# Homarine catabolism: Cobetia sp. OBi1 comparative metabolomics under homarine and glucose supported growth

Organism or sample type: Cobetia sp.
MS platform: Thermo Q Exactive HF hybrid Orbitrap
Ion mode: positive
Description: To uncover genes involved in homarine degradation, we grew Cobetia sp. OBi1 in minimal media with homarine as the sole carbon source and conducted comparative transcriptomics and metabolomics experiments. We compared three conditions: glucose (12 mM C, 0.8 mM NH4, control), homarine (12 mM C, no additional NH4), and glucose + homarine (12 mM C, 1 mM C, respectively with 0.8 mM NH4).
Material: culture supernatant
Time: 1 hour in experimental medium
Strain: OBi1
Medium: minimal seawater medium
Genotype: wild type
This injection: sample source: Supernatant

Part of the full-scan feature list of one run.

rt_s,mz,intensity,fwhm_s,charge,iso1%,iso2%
538,174.113,2.0e4,32,-,-,-
538,147.081,1.9e4,22,-,-,-
538,536.167,1.9e4,36,-,-,-
538,128.071,1.7e4,8,-,-,-
538,418.154,6.0e4,15,-,-,-
538,210.197,5.5e4,100,-,-,-
538,291.966,2.8e4,15,-,-,-
538,256.105,2.6e4,51,-,-,-
538,212.213,2.2e4,10,-,-,-
538,182.045,2.2e4,9,-,-,-
538,60.067,2.1e4,11,-,-,-
539,120.096,5.1e4,15,-,-,-
539,372.090,3.4e4,15,-,-,-
539,231.044,2.4e4,26,-,-,-
539,371.327,2.0e4,27,-,-,-
540,183.074,1.2e5,18,-,-,-
540,124.112,3.8e4,19,-,-,-
540,339.182,2.2e4,31,-,-,-
540,243.207,1.8e4,12,-,-,-
541,76.104,1.1e5,16,-,-,-
541,360.207,5.5e4,16,-,-,-
541,106.053,4.8e4,18,-,-,-
541,211.049,4.1e4,18,-,-,-
541,75.097,3.8e4,11,-,-,-
541,201.092,2.8e4,14,-,-,-
541,334.203,1.7e4,5,-,-,-
541,313.176,1.6e4,9,-,-,-
542,84.064,1.4e5,122,-,-,-
542,431.149,4.2e4,14,-,-,-
542,196.061,3.6e4,11,-,-,-
542,122.548,2.4e4,21,-,-,-
542,164.142,2.3e4,12,-,-,-
542,213.045,1.9e4,6,-,-,-
542,282.031,1.7e4,12,-,-,-
543,373.096,1.4e5,14,1,10,-
543,243.134,5.9e4,10,-,-,-
543,71.050,2.1e4,11,-,-,-
543,166.966,2.1e4,5,-,-,-
543,417.147,1.9e4,11,-,-,-
544,199.049,3.0e4,23,-,-,-
